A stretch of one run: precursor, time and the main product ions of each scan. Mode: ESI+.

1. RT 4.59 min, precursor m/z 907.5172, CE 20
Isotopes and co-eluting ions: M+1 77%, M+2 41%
mz,int
125.1236,7
446.2059,8
510.3186,9
569.1865,55
569.2133,45
570.1985,41
571.2010,29
597.2005,25
598.2006,11
628.2149,20
629.2241,100
630.2262,41
631.2167,14
907.5286,23

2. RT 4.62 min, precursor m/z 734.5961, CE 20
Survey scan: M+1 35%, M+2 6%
mz,int
184.0750,23
282.2734,11
300.2869,14
605.5286,4
605.5562,4
622.6116,100
623.5801,10
623.6145,38
624.6330,7

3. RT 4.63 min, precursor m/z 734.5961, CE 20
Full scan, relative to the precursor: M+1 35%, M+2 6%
mz,int
184.0738,16
282.2749,8
300.2881,25
605.5480,6
622.6116,100
623.6119,41
624.6191,7
624.6475,3

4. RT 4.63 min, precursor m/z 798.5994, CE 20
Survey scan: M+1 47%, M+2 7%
mz,int
184.0716,100
184.0836,18
185.0786,5
261.2212,3
261.3203,3
341.3039,8
602.5295,3
619.5186,6
796.5670,3
798.6044,17

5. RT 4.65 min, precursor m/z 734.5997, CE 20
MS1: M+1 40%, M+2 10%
mz,int
165.1629,8
184.0721,19
282.2765,7
300.2768,4
300.2940,14
622.6093,100
623.6082,33
623.6457,8
624.6246,4

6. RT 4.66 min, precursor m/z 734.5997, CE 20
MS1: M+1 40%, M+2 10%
mz,int
184.0758,28
282.2824,6
300.2927,17
605.5253,4
605.5515,8
606.5493,4
622.6104,100
623.6053,22
623.6265,25
624.6039,5
624.6394,4

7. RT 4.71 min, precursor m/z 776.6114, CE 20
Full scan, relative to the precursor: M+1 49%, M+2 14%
mz,int
184.0693,4
262.2507,6
280.2632,8
298.2715,8
646.6144,5
664.6193,100
665.6237,51
666.6259,11

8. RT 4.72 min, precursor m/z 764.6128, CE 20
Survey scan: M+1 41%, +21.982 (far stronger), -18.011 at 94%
mz,int
109.1010,3
184.0769,6
282.2674,9
282.2852,8
300.2823,13
634.5937,3
652.6174,100
653.5855,4
653.6323,27
654.6078,3
654.6391,6

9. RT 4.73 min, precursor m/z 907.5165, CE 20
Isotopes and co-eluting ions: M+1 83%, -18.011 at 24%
mz,int
541.2067,15
542.2073,7
569.2028,75
570.2030,39
571.2036,16
601.2305,10
602.2327,7
628.2162,43
629.2213,100
630.2229,48
631.2233,23
879.5229,6
880.5364,7
907.5200,19

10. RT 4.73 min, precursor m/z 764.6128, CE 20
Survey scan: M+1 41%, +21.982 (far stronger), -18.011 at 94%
mz,int
184.0660,28
213.1634,4
264.2719,4
282.2613,7
282.2765,10
300.2909,10
301.2901,4
571.5051,22
605.5836,4
652.6204,100
653.5897,10
653.6343,21
666.6249,4
667.5029,4

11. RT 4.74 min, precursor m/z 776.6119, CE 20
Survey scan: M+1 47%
mz,int
262.2521,7
280.2619,8
298.2744,9
646.6124,5
647.6146,3
664.6201,100
665.6229,56
666.6304,11

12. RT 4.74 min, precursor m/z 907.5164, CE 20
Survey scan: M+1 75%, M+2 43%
mz,int
541.2068,21
542.2084,9
569.2015,82
570.2039,39
571.2016,19
600.2172,8
601.2284,11
602.2328,7
628.2145,43
629.2217,100
630.2251,55
631.2267,20
880.5209,7
907.5185,16

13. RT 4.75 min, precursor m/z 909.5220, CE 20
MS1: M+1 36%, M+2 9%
mz,int
541.2059,17
542.2089,14
569.2009,72
570.2029,70
571.2041,36
601.2319,11
602.2298,11
628.2147,30
629.2213,98
630.2234,100
631.2209,50
632.2238,12
820.5037,10
909.5217,14

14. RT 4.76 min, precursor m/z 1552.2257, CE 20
mz,int
664.6233,100
665.6195,27
665.6418,15
776.6104,58
777.6136,25

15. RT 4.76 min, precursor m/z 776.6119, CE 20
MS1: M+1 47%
mz,int
262.2529,6
280.2644,7
298.2740,10
646.6119,6
664.6209,100
665.6241,51
666.6283,13

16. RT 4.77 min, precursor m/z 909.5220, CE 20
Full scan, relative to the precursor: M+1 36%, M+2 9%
mz,int
541.2082,14
542.2099,17
569.2035,66
570.2053,66
571.2028,41
601.2228,14
602.2230,10
628.2191,33
629.2195,91
630.2234,100
631.2234,50
632.2192,10
881.5283,9
909.5189,13

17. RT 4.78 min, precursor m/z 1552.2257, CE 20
mz,int
664.6213,100
665.6229,47
776.6116,60
777.6125,33
1552.2379,23

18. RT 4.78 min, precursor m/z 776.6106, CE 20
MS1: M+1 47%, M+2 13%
mz,int
262.2556,5
280.2638,8
298.2743,10
646.6113,4
664.6191,100
665.6240,56
666.6251,11

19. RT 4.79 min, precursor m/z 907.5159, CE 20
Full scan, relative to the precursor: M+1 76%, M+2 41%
mz,int
541.2040,18
542.2083,9
543.2109,5
569.2011,82
570.2046,42
571.2017,16
601.2269,11
602.2295,6
628.2155,45
629.2231,100
630.2241,57
631.2237,18
879.5215,5
907.5228,18

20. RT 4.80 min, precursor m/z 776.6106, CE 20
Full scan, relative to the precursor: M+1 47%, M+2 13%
mz,int
184.0732,6
262.2561,6
280.2620,9
298.2744,8
646.6091,7
664.6202,100
665.6241,51
666.6239,11

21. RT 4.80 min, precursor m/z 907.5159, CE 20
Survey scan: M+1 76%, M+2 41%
mz,int
541.2064,16
542.2094,8
543.2008,5
569.2017,76
570.2065,37
571.2066,16
601.2274,8
628.2180,35
629.2201,100
630.2222,51
631.2302,19
819.5081,7
879.5263,9
907.5142,20

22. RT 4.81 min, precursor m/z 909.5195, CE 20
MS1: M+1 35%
mz,int
541.2035,16
542.2136,9
569.2068,62
570.2042,58
571.1887,21
571.2136,26
598.1782,9
628.2157,29
629.2189,93
630.2236,100
631.2292,46
820.4736,7
880.5100,13
909.5215,12

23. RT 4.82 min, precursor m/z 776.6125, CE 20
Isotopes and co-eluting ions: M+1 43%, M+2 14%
mz,int
184.0732,5
262.2567,6
280.2626,10
298.2766,7
646.6046,8
664.6210,100
665.6271,45
666.6313,17

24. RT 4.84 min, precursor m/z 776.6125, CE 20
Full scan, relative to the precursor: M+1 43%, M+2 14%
mz,int
109.0996,13
184.0737,21
245.2185,6
262.2541,4
280.2582,6
280.2700,6
298.2649,4
646.6099,4
648.6448,4
664.6248,100
665.6230,50
666.6337,42
667.6181,4
667.6531,9

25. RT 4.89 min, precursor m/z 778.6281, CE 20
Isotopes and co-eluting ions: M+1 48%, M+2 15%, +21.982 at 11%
mz,int
184.0736,7
264.2659,4
282.2774,15
300.2889,10
648.6282,5
649.6299,3
666.6353,100
667.6418,55
668.6225,7
668.6532,5

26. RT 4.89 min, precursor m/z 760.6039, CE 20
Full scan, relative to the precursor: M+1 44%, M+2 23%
mz,int
184.0742,100
185.0751,5
280.2632,10
298.2719,8
298.2848,5
299.2724,3
648.6240,96
649.6277,49
650.6275,12

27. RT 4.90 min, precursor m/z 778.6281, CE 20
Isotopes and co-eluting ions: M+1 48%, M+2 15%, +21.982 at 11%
mz,int
184.0733,5
264.2682,4
282.2787,13
300.2893,12
648.6266,4
649.6260,3
666.6366,100
667.6396,58
668.6360,11

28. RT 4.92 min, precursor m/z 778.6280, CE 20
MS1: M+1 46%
mz,int
184.0753,7
264.2725,4
282.2785,13
300.2879,12
648.6215,5
666.6332,100
667.6401,51
668.6447,11

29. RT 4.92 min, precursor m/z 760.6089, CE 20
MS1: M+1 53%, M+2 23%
mz,int
184.0736,95
185.0784,4
262.2561,3
280.2577,5
298.2770,11
648.6251,100
649.6250,44
650.5839,4
650.6401,8

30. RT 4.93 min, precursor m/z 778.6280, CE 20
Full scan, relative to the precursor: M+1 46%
mz,int
184.0737,9
264.2727,4
282.2776,13
300.2897,13
649.6433,4
666.6340,100
667.6406,51
668.6366,11

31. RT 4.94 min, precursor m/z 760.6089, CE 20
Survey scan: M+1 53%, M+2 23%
mz,int
184.0742,100
185.0803,7
280.2704,3
298.2728,14
648.6260,93
649.6237,45
650.6279,7

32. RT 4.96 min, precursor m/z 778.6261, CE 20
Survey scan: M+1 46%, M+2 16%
mz,int
184.0701,5
184.0809,4
262.2587,4
264.2717,4
265.2532,3
282.2817,14
300.2913,12
602.5807,3
648.6224,5
665.5981,5
666.6339,100
667.6404,47
668.6473,8

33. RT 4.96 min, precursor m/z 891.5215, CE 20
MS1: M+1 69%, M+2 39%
mz,int
481.1786,4
555.2213,100
556.2245,57
557.2045,9
557.2341,12
583.2169,23
584.2151,7
604.9066,4
614.2330,46
615.2430,92
616.2260,26
616.2464,55
617.2415,19
891.5179,36

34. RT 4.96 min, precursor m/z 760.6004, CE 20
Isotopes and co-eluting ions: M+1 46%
mz,int
184.0744,100
185.0724,5
185.0824,4
280.2662,3
298.2671,9
648.6279,47
649.6002,4
649.6296,22
650.6297,10
758.5629,3

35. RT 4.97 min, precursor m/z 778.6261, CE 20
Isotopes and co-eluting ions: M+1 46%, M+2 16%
mz,int
184.0723,38
241.9055,4
262.2546,7
264.2776,3
265.2610,3
282.2789,23
300.2957,12
301.2955,4
380.3868,4
648.6199,4
649.6380,3
666.6369,100
667.6419,50
668.6527,13

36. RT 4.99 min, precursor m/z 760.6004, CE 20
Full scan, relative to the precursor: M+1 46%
mz,int
184.0742,100
185.0811,4
648.6255,30
649.6271,14
650.6395,5
651.6016,3

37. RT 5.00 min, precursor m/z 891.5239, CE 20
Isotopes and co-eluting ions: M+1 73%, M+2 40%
mz,int
114.0877,12
555.2216,99
556.2084,18
556.2318,43
557.2161,17
583.2128,12
614.2297,48
614.2618,22
615.1956,15
615.2398,100
616.2435,38
617.2139,10
617.2654,8
891.5185,37

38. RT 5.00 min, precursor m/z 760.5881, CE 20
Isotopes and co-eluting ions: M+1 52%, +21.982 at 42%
mz,int
184.0752,100
185.0753,9
186.0737,4
648.6015,9
648.6294,10
648.6517,8
649.6243,12
650.6418,25
651.6411,4
665.9559,3
758.5834,3

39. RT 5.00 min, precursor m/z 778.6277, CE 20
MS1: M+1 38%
mz,int
184.0724,44
185.0770,4
262.2572,14
282.2602,4
282.2841,13
300.2834,5
300.2991,5
303.0811,3
664.6144,4
666.6339,100
667.6302,22
667.6525,32
668.6608,4
669.6509,5

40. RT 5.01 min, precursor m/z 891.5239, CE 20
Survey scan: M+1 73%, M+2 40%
mz,int
482.1918,6
555.2251,73
556.2244,44
557.2281,33
583.2161,39
584.2299,6
614.1938,14
614.2335,72
615.2417,100
615.2684,24
616.2361,40
616.2587,16
617.2576,13
891.5157,30

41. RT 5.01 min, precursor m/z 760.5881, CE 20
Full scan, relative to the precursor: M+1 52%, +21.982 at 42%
mz,int
125.0013,3
184.0738,100
185.0772,8
300.2923,7
648.6303,15
649.6360,4
650.6357,38
650.6623,11
651.6304,7
651.6551,12
760.5917,12

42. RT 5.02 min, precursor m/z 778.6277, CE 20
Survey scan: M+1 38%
mz,int
137.1351,4
163.1428,6
184.0742,100
262.2582,7
282.2784,8
300.2831,9
648.6223,5
665.6322,16
666.5909,9
666.6406,63
667.6108,4
667.6516,27
668.6556,6
669.6630,6

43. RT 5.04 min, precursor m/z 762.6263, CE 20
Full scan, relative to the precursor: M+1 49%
mz,int
184.0729,20
282.2796,6
300.2838,7
300.2981,6
632.6555,3
650.6426,100
651.6464,40
652.6421,11
762.6266,3

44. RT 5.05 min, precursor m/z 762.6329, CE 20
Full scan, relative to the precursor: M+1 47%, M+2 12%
mz,int
184.0739,18
282.2804,8
300.2871,23
301.2910,4
649.6338,4
650.6413,100
651.6470,51
652.6467,12

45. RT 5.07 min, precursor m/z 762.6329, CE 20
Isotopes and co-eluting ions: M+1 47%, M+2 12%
mz,int
184.0692,4
184.0779,9
282.2820,7
300.2901,14
301.2909,5
650.6453,100
651.6492,41
652.6497,9

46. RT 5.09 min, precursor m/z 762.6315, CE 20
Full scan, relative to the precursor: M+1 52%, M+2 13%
mz,int
184.0727,12
282.2811,7
300.2839,13
300.2974,5
650.6417,100
651.6442,45
652.6534,6

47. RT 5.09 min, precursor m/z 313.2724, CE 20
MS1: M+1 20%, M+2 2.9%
mz,int
110.1040,67
111.1112,39
121.0623,41
123.1112,37
163.1553,100
179.0444,37
192.1789,37
217.1072,45
258.2504,53

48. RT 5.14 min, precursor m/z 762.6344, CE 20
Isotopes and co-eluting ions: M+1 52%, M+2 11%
mz,int
184.0735,28
185.0814,4
264.2668,3
265.2434,4
282.2860,8
283.2880,4
300.2904,13
301.2874,5
331.2922,7
650.6399,100
651.6440,50
652.6525,13
652.6968,6
762.6338,4

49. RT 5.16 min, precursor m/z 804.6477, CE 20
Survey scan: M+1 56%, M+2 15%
mz,int
262.2516,3
280.2659,6
298.2725,10
692.6537,100
693.6559,43
694.6696,11

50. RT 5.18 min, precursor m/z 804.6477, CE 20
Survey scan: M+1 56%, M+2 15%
mz,int
262.2542,5
280.2652,12
298.2701,7
692.6527,100
693.6521,61
694.6547,15

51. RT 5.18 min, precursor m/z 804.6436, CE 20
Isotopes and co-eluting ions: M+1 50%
mz,int
262.2517,4
280.2603,9
298.2703,11
674.6446,5
692.6516,100
693.6565,50
694.6583,12
804.6415,3

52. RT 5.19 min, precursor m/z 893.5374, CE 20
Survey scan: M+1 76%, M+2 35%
mz,int
481.1888,3
555.2227,100
556.2245,50
557.2256,21
558.2180,3
583.2188,19
584.2184,13
585.2118,4
614.2131,9
614.2371,33
615.2435,83
616.2434,47
617.2410,17
893.5390,37

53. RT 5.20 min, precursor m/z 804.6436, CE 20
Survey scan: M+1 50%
mz,int
262.2553,3
280.2646,5
298.2740,8
675.6459,3
692.6510,100
693.6552,52
694.6622,15
695.6545,3

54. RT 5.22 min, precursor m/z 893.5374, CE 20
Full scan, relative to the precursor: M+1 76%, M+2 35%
mz,int
481.1841,3
555.2219,100
556.2245,49
557.2236,24
583.2157,25
584.2195,13
585.2181,6
614.2351,35
615.2417,86
616.2430,44
617.2416,17
893.5378,39

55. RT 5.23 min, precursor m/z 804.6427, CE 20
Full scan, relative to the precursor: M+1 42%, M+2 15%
mz,int
262.2679,4
280.2507,3
280.2645,7
298.2675,6
298.2815,4
371.2350,6
638.6105,4
675.6630,11
692.6271,25
692.6646,100
693.6563,57
694.6541,17

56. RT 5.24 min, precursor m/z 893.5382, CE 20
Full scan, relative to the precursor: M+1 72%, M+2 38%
mz,int
481.1849,4
482.1876,3
555.2225,100
556.2256,49
557.2247,22
582.2084,3
583.2156,24
584.2194,13
585.2213,6
614.2359,41
615.2418,93
616.2437,48
617.2436,18
893.5396,41

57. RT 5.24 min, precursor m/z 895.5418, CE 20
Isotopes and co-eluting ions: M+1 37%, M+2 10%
mz,int
555.2219,77
556.2242,100
557.2241,53
558.2269,16
583.2176,21
584.2195,24
585.2184,15
614.2365,24
615.2409,79
616.2426,93
617.2426,50
618.2444,15
893.5366,12
895.5411,35

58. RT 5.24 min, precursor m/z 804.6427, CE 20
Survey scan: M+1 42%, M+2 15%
mz,int
245.2250,8
254.2554,5
262.2498,5
263.2568,8
280.2533,14
298.2687,11
496.2903,5
675.6546,6
692.6465,100
693.6622,69
693.7988,5
694.6580,4
694.6872,10
804.6401,5

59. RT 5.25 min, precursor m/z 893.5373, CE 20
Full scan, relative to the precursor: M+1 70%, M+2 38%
mz,int
481.1846,4
555.2215,100
556.2249,48
557.2240,22
583.2172,25
584.2207,13
585.2179,6
614.2352,45
615.2410,93
616.2426,49
617.2424,19
893.5366,40

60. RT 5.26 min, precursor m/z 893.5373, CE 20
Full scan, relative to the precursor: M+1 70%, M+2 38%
mz,int
481.1837,5
482.1904,3
555.2213,100
556.2244,49
557.2231,22
582.2088,3
583.2158,24
584.2189,14
585.2200,6
614.2345,49
615.2406,94
616.2419,48
617.2424,19
893.5369,42

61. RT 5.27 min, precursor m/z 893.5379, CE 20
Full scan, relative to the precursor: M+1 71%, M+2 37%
mz,int
481.1874,5
482.1886,3
555.2228,100
556.2249,51
557.2250,22
582.2094,3
583.2173,26
584.2210,13
585.2184,5
614.2355,54
615.2422,99
616.2428,50
617.2437,20
893.5392,42

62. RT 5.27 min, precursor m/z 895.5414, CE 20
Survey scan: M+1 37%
mz,int
555.2223,78
556.2253,96
557.2251,58
558.2254,17
583.2188,18
584.2200,26
585.2184,14
614.2345,24
615.2419,86
616.2425,100
617.2433,49
618.2474,16
893.5396,13
895.5405,37

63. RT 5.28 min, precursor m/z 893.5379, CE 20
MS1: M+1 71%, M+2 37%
mz,int
481.1866,6
482.1916,3
555.2215,100
556.2249,51
557.2231,22
582.2122,3
583.2162,27
584.2177,14
585.2186,6
614.2350,55
615.2407,98
616.2423,53
617.2430,21
893.5368,44

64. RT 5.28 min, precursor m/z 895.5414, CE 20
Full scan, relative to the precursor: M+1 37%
mz,int
555.2217,73
556.2245,91
557.2224,53
558.2236,17
583.2164,17
584.2181,26
585.2186,13
614.2354,22
615.2395,82
616.2415,100
617.2411,51
618.2431,14
893.5319,13
895.5393,33

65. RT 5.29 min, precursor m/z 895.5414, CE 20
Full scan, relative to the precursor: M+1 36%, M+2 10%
mz,int
555.2211,80
556.2241,100
557.2234,54
558.2235,17
583.2157,20
584.2188,27
585.2128,13
614.2342,26
615.2399,83
616.2422,98
617.2406,51
618.2446,15
893.5372,13
895.5383,37

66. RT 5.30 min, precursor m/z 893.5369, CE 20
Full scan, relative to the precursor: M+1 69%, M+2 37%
mz,int
481.1859,6
482.1889,3
555.2220,100
556.2245,51
557.2240,23
582.2072,4
583.2178,26
584.2186,13
585.2178,6
614.2344,58
615.2405,99
616.2418,53
617.2406,20
893.5384,45

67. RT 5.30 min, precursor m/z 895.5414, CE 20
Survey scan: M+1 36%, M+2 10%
mz,int
555.2216,74
556.2234,92
557.2220,54
558.2221,15
583.2136,19
584.2171,24
585.2179,13
614.2338,23
615.2399,80
616.2410,100
617.2425,47
618.2462,15
893.5416,11
895.5413,36

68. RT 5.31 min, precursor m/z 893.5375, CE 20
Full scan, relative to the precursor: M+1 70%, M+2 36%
mz,int
481.1865,6
482.1884,4
555.2218,100
556.2247,52
557.2250,24
583.2160,27
584.2197,14
585.2180,6
614.2344,55
615.2408,98
616.2423,52
617.2427,20
893.5385,46

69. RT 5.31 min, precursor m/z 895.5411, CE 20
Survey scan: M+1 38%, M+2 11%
mz,int
555.2223,76
556.2239,99
557.2233,55
558.2257,18
583.2158,19
584.2186,26
585.2170,13
614.2368,23
615.2408,89
616.2416,100
617.2440,52
618.2432,15
893.5360,12
895.5396,41

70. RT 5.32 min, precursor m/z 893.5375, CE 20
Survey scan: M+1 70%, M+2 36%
mz,int
481.1842,6
482.1886,4
555.2217,96
556.2241,48
557.2237,21
583.2170,25
584.2194,13
585.2173,5
614.2353,53
615.2417,100
616.2422,50
617.2410,20
893.5369,45

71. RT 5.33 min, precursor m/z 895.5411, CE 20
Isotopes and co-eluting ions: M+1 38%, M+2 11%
mz,int
555.2219,73
556.2249,92
557.2233,54
558.2242,16
583.2183,20
584.2186,23
585.2185,13
614.2378,24
615.2408,83
616.2428,100
617.2433,51
618.2438,14
893.5380,12
895.5407,36

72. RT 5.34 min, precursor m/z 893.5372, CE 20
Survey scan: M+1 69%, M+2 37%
mz,int
481.1872,7
555.2217,100
556.2251,51
557.2230,22
558.2279,3
582.2146,4
583.2162,29
584.2204,13
585.2169,6
614.2359,64
615.2410,100
616.2416,53
617.2423,21
893.5381,47

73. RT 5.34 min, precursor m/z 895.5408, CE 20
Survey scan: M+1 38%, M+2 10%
mz,int
555.2228,74
556.2260,93
557.2247,55
558.2241,13
583.2161,17
584.2191,27
585.2176,12
614.2355,23
615.2409,85
616.2423,100
617.2418,49
618.2450,15
893.5365,14
895.5389,36

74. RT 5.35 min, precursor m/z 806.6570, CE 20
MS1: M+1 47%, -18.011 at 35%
mz,int
282.2786,10
300.2971,7
676.6701,4
694.6729,100
695.6725,43
696.6549,3
696.6829,12

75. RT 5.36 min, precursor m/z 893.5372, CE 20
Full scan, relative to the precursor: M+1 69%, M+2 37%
mz,int
481.1872,7
482.1876,3
555.2224,92
556.2245,50
557.2270,22
583.2175,24
584.2204,14
585.2237,6
614.2360,54
615.2410,100
616.2434,49
617.2437,18
833.5179,3
893.5360,48

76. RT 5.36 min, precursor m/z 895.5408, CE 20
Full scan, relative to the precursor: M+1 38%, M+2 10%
mz,int
555.2214,71
556.2247,100
557.2239,60
558.2283,14
583.2298,11
584.2192,22
585.2172,17
614.2366,21
615.2390,74
616.2438,97
617.2427,51
618.2427,14
893.5309,11
895.5408,34

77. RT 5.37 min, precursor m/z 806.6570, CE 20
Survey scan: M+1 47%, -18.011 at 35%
mz,int
282.2758,13
283.2846,4
300.2939,11
302.1036,4
676.5994,6
677.6573,3
694.6675,100
695.0617,5
695.6491,17
695.6753,51
696.6876,7
788.6145,3

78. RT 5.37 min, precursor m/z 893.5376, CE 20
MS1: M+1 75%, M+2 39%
mz,int
481.1862,7
555.2233,100
556.1625,3
556.2242,53
557.2191,22
583.2182,22
584.2172,13
585.2255,7
614.2365,54
615.1783,3
615.2417,98
616.2429,47
617.2432,22
893.5375,42

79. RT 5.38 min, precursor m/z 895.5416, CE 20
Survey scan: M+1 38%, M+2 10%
mz,int
555.2243,70
556.2244,94
557.2080,19
557.2318,28
583.2215,21
584.2214,26
614.2325,18
614.2562,10
615.2408,81
616.2461,100
617.2400,50
618.2480,14
893.5372,10
895.5416,40

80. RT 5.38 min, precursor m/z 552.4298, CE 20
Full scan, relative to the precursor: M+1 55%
mz,int
105.0697,71
119.0833,64
121.1011,88
133.1067,77
145.1032,100
147.1199,83
157.1049,91
159.1153,79
171.1205,90
174.1169,64
187.1519,59
199.1490,64
209.1372,62
460.3826,60

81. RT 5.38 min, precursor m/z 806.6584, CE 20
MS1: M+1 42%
mz,int
264.2682,4
282.2814,7
300.2882,13
676.6511,9
693.6495,5
694.6695,100
695.6672,55
695.6951,16
696.6636,12

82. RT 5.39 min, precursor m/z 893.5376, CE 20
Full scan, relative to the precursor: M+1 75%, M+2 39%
mz,int
481.1818,5
555.2224,83
556.2251,54
557.1938,7
557.2214,17
582.2092,3
583.2172,23
584.2131,10
585.2228,5
614.2360,39
615.2411,100
616.2435,54
617.2451,20
893.5424,45

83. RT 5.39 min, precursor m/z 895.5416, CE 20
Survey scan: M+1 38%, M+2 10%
mz,int
555.2215,75
556.2256,100
557.2279,59
558.2120,9
583.2111,15
584.2118,18
614.2357,32
615.2422,84
616.1425,10
616.2421,91
617.2046,12
617.2414,59
618.2440,12
895.5469,32

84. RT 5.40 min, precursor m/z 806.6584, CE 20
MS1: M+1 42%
mz,int
135.1208,6
282.2725,6
282.2893,4
300.2946,12
301.2936,4
676.6447,9
677.6614,3
693.6375,5
694.6613,100
694.7009,14
695.6801,61
696.6759,12
697.6693,4

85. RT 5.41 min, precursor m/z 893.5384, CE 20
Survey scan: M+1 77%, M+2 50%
mz,int
555.2205,83
556.1956,7
556.2247,33
557.2293,17
583.2084,22
583.2368,9
584.2211,6
584.3650,5
614.2343,37
615.1766,6
615.2411,100
616.2420,39
617.2483,12
893.5430,39

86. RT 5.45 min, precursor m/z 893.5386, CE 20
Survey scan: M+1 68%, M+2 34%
mz,int
555.2225,100
556.2255,56
557.2090,10
557.2347,7
583.2040,8
583.2230,21
584.2169,10
614.2352,48
615.2443,93
616.1933,7
616.2203,20
616.2548,53
617.2457,11
893.5433,43

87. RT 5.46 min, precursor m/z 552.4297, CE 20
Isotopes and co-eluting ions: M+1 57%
mz,int
105.0736,64
119.0836,63
119.0896,77
121.1021,58
121.1096,84
123.1166,60
133.1035,92
145.1017,76
171.1193,72
175.1486,97
209.1346,93
211.1488,61
359.2824,79
460.3727,100

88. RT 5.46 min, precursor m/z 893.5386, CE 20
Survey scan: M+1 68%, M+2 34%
mz,int
469.1960,11
555.2110,79
555.2337,80
556.2275,75
557.2205,24
583.1767,13
583.2032,24
584.2177,12
614.2446,74
615.2300,96
615.2548,100
616.2482,51
617.2361,25
893.5399,76

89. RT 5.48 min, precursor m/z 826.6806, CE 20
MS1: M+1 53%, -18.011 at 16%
mz,int
109.0969,4
184.0630,5
184.0755,16
262.2503,100
263.2601,11
628.6024,27
629.6025,20
630.6194,7
631.6225,10
646.6103,27
647.6170,15
808.6638,23
808.7057,8
809.6697,18

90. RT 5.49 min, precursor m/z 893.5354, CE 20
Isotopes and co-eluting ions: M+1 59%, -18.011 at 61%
mz,int
300.2793,10
555.2059,24
555.2314,80
556.2039,15
556.2317,36
557.2196,13
583.1883,8
584.2176,9
613.2601,8
614.2394,36
615.2462,100
616.2328,48
617.2526,14
893.5406,30

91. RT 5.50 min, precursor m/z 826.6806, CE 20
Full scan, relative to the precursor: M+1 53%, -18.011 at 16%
mz,int
184.0753,33
233.2246,7
262.2414,19
262.2559,100
299.1939,8
628.5984,35
629.6135,9
646.6137,15
647.6293,13
668.5266,9
808.6223,34
808.6981,45
809.6470,9
809.6868,16

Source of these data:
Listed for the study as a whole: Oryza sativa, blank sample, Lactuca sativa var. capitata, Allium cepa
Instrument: Waters Xevo G2 Q-Tof
Sample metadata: growth med: soil (promix and vermiculite); tissue: leaf, stem; organism: Corchorus olitorius
Project: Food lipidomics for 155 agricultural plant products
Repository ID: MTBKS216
